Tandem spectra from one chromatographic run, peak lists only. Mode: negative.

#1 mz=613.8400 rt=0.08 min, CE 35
strong (>30%): 415.765

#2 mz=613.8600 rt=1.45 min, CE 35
strong (>30%): 596.872

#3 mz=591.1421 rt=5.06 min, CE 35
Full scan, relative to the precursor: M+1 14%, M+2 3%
strong (>30%): 500.792 501.821 502.726 516.808 517.738 528.781 544.836 546.780 547.636
medium (5-30%): 351.067 415.314 454.821 514.917 552.966

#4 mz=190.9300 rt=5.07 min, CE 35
strong (>30%): 146.881

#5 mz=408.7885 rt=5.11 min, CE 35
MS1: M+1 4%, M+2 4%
strong (>30%): 364.783
medium (5-30%): 334.858
weak (<5%): 352.667

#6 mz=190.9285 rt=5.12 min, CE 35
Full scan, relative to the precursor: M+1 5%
strong (>30%): 146.807

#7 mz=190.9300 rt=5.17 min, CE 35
strong (>30%): 146.879

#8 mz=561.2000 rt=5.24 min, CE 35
strong (>30%): 415.933 455.259 472.991 514.805 515.580 530.821 537.965 543.307
medium (5-30%): 320.084 426.826 471.731 516.984 520.330

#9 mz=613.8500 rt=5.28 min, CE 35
strong (>30%): 468.055 481.777 523.702 526.202 567.483 568.240 569.506 581.851 590.465 591.217 593.521 596.077
medium (5-30%): 525.492 570.895

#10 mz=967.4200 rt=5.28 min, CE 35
strong (>30%): 864.878 948.709
medium (5-30%): 735.316 879.315

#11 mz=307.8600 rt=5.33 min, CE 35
strong (>30%): 263.766
medium (5-30%): 219.910 262.064 298.878
weak (<5%): 200.847 217.839 235.998 278.774 289.859 293.146

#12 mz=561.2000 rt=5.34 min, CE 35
strong (>30%): 487.882 514.614 533.837 537.738 543.172
medium (5-30%): 347.261 414.789 427.276 455.157 470.885 472.973 476.996 516.210 525.638

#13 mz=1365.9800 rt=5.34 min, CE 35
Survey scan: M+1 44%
strong (>30%): 1106.171

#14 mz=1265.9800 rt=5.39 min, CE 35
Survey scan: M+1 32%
strong (>30%): 1106.128
medium (5-30%): 897.629

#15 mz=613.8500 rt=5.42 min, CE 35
strong (>30%): 525.732 567.710 590.420 595.434
medium (5-30%): 435.701 467.975 537.282 546.026 550.906 569.707 570.359 593.610

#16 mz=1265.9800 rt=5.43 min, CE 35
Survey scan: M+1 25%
strong (>30%): 1006.224 1106.034 1215.570
medium (5-30%): 1246.156

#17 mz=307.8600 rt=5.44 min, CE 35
strong (>30%): 263.870
medium (5-30%): 218.009
weak (<5%): 215.019 236.049 245.820 290.092

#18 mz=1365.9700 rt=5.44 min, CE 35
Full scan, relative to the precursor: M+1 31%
strong (>30%): 1206.346

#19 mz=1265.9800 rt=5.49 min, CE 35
strong (>30%): 1105.950
medium (5-30%): 1006.346 1119.063
weak (<5%): 693.205

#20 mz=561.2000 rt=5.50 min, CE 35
strong (>30%): 470.906 514.815 515.912 517.429 542.906
medium (5-30%): 290.991 302.886 416.115 471.577 474.046 507.900

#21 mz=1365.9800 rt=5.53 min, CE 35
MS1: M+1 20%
strong (>30%): 1189.257

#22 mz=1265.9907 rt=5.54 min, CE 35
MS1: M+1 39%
strong (>30%): 1105.753
medium (5-30%): 832.561 995.466 1006.007 1175.608 1235.387

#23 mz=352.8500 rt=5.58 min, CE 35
strong (>30%): 262.927
medium (5-30%): 191.006 219.031 264.867 306.793 308.886
weak (<5%): 195.198 221.190 231.286 331.259 344.366

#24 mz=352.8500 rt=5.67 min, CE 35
strong (>30%): 262.905
medium (5-30%): 308.915
weak (<5%): 146.839 190.928 263.988 264.837 281.030 306.102 307.057 315.996

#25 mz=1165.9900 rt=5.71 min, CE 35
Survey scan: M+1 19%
strong (>30%): 358.082 906.148 1006.109 1147.682
medium (5-30%): 1075.255 1077.084 1097.805 1145.954

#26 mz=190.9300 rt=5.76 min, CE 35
strong (>30%): 146.900
weak (<5%): 172.872

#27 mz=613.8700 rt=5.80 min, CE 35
strong (>30%): 525.376 537.979 581.203 583.445 595.702
medium (5-30%): 435.964 467.653 508.029 524.200 526.755 529.768 533.766 567.195 591.475

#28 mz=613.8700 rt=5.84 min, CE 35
strong (>30%): 567.824 584.198
medium (5-30%): 307.964 399.903 496.108 507.153 523.937 558.842 569.786 590.456 591.408

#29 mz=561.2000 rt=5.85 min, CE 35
strong (>30%): 514.847 517.683 542.717 552.070
medium (5-30%): 326.806 414.982 471.220 472.940 487.746 496.830 515.922 516.830 539.602 551.421

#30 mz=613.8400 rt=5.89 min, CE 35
strong (>30%): 523.994 567.933 590.264 591.305 591.935
medium (5-30%): 418.818 435.684 465.665 526.180 566.997 568.625 569.232 577.795 586.705

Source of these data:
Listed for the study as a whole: food metagenome, blank sample
Acquired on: LTQ-FT (Thermo Fisher Scientific)
Sample: organism: food metagenome; food: Tofu
Study: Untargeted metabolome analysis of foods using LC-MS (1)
